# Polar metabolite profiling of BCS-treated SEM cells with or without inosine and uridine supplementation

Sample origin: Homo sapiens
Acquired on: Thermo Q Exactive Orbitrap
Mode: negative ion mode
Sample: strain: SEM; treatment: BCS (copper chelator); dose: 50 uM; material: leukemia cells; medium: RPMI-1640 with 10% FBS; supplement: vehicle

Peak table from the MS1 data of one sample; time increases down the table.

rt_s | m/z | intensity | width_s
633 | 117.021 | 9.0e5 | 32
633 | 155.000 | 4.3e5 | 8
633 | 379.088 | 2.5e5 | 39
633 | 467.048 | 1.4e5 | 44
633 | 357.047 | 1.1e5 | 14
633 | 219.176 | 1.0e5 | 26
633 | 116.037 | 8.9e4 | 23
633 | 87.045 | 4.4e4 | 11
634 | 423.248 | 1.5e5 | 15
634 | 206.031 | 1.4e5 | 25
634 | 461.073 | 1.2e5 | 15
634 | 172.026 | 8.6e4 | 26
634 | 201.041 | 8.5e4 | 21
634 | 336.327 | 8.0e4 | 55
634 | 533.087 | 7.8e4 | 8
634 | 445.004 | 7.5e4 | 21
634 | 130.089 | 7.5e4 | 28
634 | 689.008 | 7.5e4 | 11
634 | 82.961 | 5.2e4 | 11
635 | 99.009 | 9.9e5 | 36
635 | 303.083 | 7.9e5 | 15
635 | 112.989 | 5.9e5 | 7
635 | 285.073 | 3.3e5 | 16
635 | 275.041 | 3.2e5 | 25
635 | 368.977 | 1.2e5 | 16
635 | 113.037 | 1.2e5 | 24
635 | 189.041 | 9.2e4 | 14
635 | 353.043 | 9.0e4 | 13
635 | 262.025 | 8.1e4 | 13
635 | 157.088 | 7.9e4 | 25
635 | 302.052 | 6.4e4 | 11
636 | 135.027 | 6.5e5 | 22
636 | 184.987 | 3.2e5 | 20
636 | 295.885 | 2.6e5 | 28
636 | 667.024 | 1.7e5 | 30
636 | 319.011 | 1.6e5 | 15
636 | 312.172 | 1.0e5 | 29
636 | 387.016 | 9.9e4 | 13
636 | 172.987 | 9.7e4 | 16
636 | 603.990 | 7.3e4 | 20
636 | 485.095 | 6.7e4 | 12
637 | 291.016 | 1.9e5 | 14
637 | 178.993 | 1.3e5 | 38
637 | 246.990 | 1.3e5 | 11
637 | 295.031 | 1.1e5 | 12
637 | 303.016 | 9.9e4 | 20
637 | 505.083 | 8.1e4 | 14
637 | 129.094 | 7.3e4 | 15
639 | 235.046 | 5.4e5 | 18
639 | 261.948 | 3.4e5 | 19
639 | 367.052 | 2.8e5 | 33
639 | 149.010 | 2.2e5 | 16
639 | 449.038 | 9.2e4 | 32
639 | 111.021 | 7.2e4 | 8
640 | 310.988 | 2.6e5 | 56
640 | 263.021 | 2.6e5 | 19
640 | 181.015 | 8.5e4 | 20
640 | 257.030 | 7.6e4 | 40
640 | 118.006 | 6.7e4 | 12
640 | 100.012 | 5.3e4 | 14
641 | 134.990 | 4.4e5 | 21
641 | 169.015 | 1.0e5 | 18
641 | 219.032 | 7.1e4 | 8
641 | 317.031 | 6.3e4 | 8
641 | 365.072 | 6.3e4 | 7
641 | 519.190 | 5.7e4 | 12
641 | 244.971 | 5.5e4 | 12
641 | 290.020 | 5.1e4 | 6
642 | 96.960 | 5.3e5 | 33
642 | 71.014 | 2.7e5 | 62
642 | 135.075 | 2.1e5 | 8
642 | 297.883 | 1.7e5 | 29
642 | 131.036 | 1.6e5 | 26
642 | 395.063 | 1.1e5 | 28
642 | 249.062 | 9.1e4 | 19
642 | 232.041 | 8.7e4 | 12
642 | 231.051 | 8.5e4 | 18
642 | 294.179 | 7.3e4 | 68
642 | 481.064 | 7.0e4 | 20
642 | 139.024 | 6.9e4 | 23
642 | 318.015 | 5.9e4 | 8
643 | 112.989 | 4.9e5 | 7
643 | 115.078 | 7.0e4 | 19
643 | 321.001 | 5.4e4 | 13
645 | 265.056 | 3.8e5 | 16
645 | 135.047 | 1.3e5 | 12
645 | 146.019 | 9.7e4 | 42
645 | 491.048 | 9.4e4 | 19
645 | 143.073 | 7.4e4 | 69
645 | 351.056 | 6.7e4 | 25
645 | 237.125 | 6.6e4 | 16
645 | 273.025 | 6.4e4 | 15
645 | 184.980 | 5.6e4 | 15
645 | 156.031 | 5.1e4 | 7
646 | 523.074 | 2.7e5 | 53
646 | 239.004 | 2.5e5 | 42
646 | 541.085 | 2.4e5 | 28
646 | 402.011 | 1.5e5 | 20
646 | 213.041 | 9.6e4 | 16
646 | 382.965 | 9.2e4 | 66
646 | 247.046 | 9.1e4 | 18
646 | 259.022 | 8.2e4 | 16
646 | 162.021 | 7.4e4 | 29
646 | 171.140 | 6.9e4 | 36
646 | 319.048 | 5.7e4 | 13
646 | 274.003 | 5.6e4 | 19
646 | 173.083 | 4.7e4 | 8
647 | 334.046 | 9.6e5 | 20
647 | 112.989 | 5.0e5 | 31
647 | 525.053 | 2.3e5 | 15
647 | 404.028 | 1.8e5 | 23
647 | 343.031 | 1.5e5 | 21
647 | 578.960 | 1.1e5 | 26
647 | 171.104 | 8.3e4 | 70
647 | 689.007 | 7.2e4 | 8
647 | 474.975 | 6.0e4 | 6
647 | 229.959 | 5.6e4 | 11
647 | 198.061 | 4.9e4 | 14
648 | 365.035 | 3.1e5 | 15
648 | 261.966 | 2.1e5 | 19
648 | 126.021 | 2.0e5 | 78
648 | 197.978 | 1.1e5 | 37
648 | 201.005 | 1.1e5 | 14
648 | 558.113 | 9.6e4 | 19
648 | 421.007 | 9.2e4 | 28
648 | 522.078 | 8.1e4 | 30
648 | 313.020 | 7.8e4 | 22
648 | 409.063 | 5.8e4 | 19
648 | 533.206 | 4.2e4 | 6
649 | 336.046 | 4.6e5 | 20
649 | 168.982 | 2.2e5 | 13
649 | 134.991 | 1.4e5 | 17
649 | 555.065 | 7.9e4 | 28
649 | 326.964 | 6.9e4 | 18
649 | 372.040 | 4.8e4 | 8
650 | 483.043 | 9.4e5 | 14
650 | 135.027 | 3.5e5 | 8
650 | 441.069 | 2.2e5 | 18
650 | 395.028 | 1.8e5 | 16
650 | 157.016 | 1.1e5 | 57
650 | 417.052 | 1.0e5 | 17
650 | 291.053 | 9.3e4 | 15
650 | 113.037 | 8.1e4 | 8
650 | 269.040 | 5.5e4 | 14
652 | 495.043 | 3.6e5 | 14
652 | 285.025 | 2.9e5 | 18
652 | 425.073 | 2.4e5 | 33
652 | 337.022 | 1.5e5 | 16
652 | 254.979 | 1.4e5 | 28
652 | 170.011 | 1.3e5 | 64
652 | 128.000 | 1.2e5 | 53
652 | 295.067 | 9.7e4 | 35
652 | 467.085 | 9.6e4 | 43
652 | 261.061 | 9.1e4 | 64
652 | 237.026 | 7.2e4 | 8
652 | 131.000 | 6.8e4 | 25
652 | 85.004 | 5.4e4 | 11
652 | 197.913 | 5.0e4 | 18
653 | 87.009 | 9.0e5 | 16
653 | 408.059 | 3.6e5 | 33
653 | 482.047 | 2.3e5 | 14
653 | 477.069 | 1.6e5 | 35
653 | 505.065 | 1.3e5 | 13
653 | 439.019 | 1.1e5 | 38
653 | 82.030 | 9.6e4 | 19
653 | 283.067 | 9.6e4 | 17
653 | 362.084 | 8.9e4 | 15
653 | 144.031 | 8.0e4 | 24
653 | 454.092 | 7.5e4 | 14
653 | 241.036 | 5.4e4 | 8
654 | 409.099 | 6.5e5 | 21
654 | 744.087 | 2.2e5 | 14
654 | 371.538 | 1.7e5 | 13
654 | 392.053 | 1.2e5 | 25
654 | 494.047 | 9.1e4 | 23
654 | 461.016 | 8.1e4 | 11
654 | 738.000 | 7.5e4 | 13
654 | 288.975 | 5.5e4 | 19
654 | 187.099 | 5.4e4 | 8
654 | 460.901 | 5.4e4 | 9
654 | 393.067 | 4.7e4 | 20
655 | 279.036 | 9.9e5 | 15
655 | 426.069 | 9.1e5 | 39
655 | 426.057 | 4.2e5 | 11
655 | 485.059 | 3.9e5 | 8
655 | 393.048 | 3.6e5 | 20
655 | 100.988 | 3.4e5 | 17
655 | 439.034 | 3.0e5 | 14
655 | 440.998 | 2.1e5 | 18
655 | 497.059 | 1.2e5 | 11
655 | 443.013 | 1.0e5 | 8
655 | 284.268 | 8.4e4 | 59
655 | 168.014 | 8.4e4 | 88
655 | 496.047 | 8.0e4 | 11
655 | 484.062 | 7.8e4 | 9
655 | 171.989 | 6.4e4 | 9
656 | 313.004 | 9.6e5 | 49
656 | 193.036 | 2.5e5 | 17
656 | 336.057 | 2.3e5 | 30
656 | 247.007 | 2.2e5 | 13
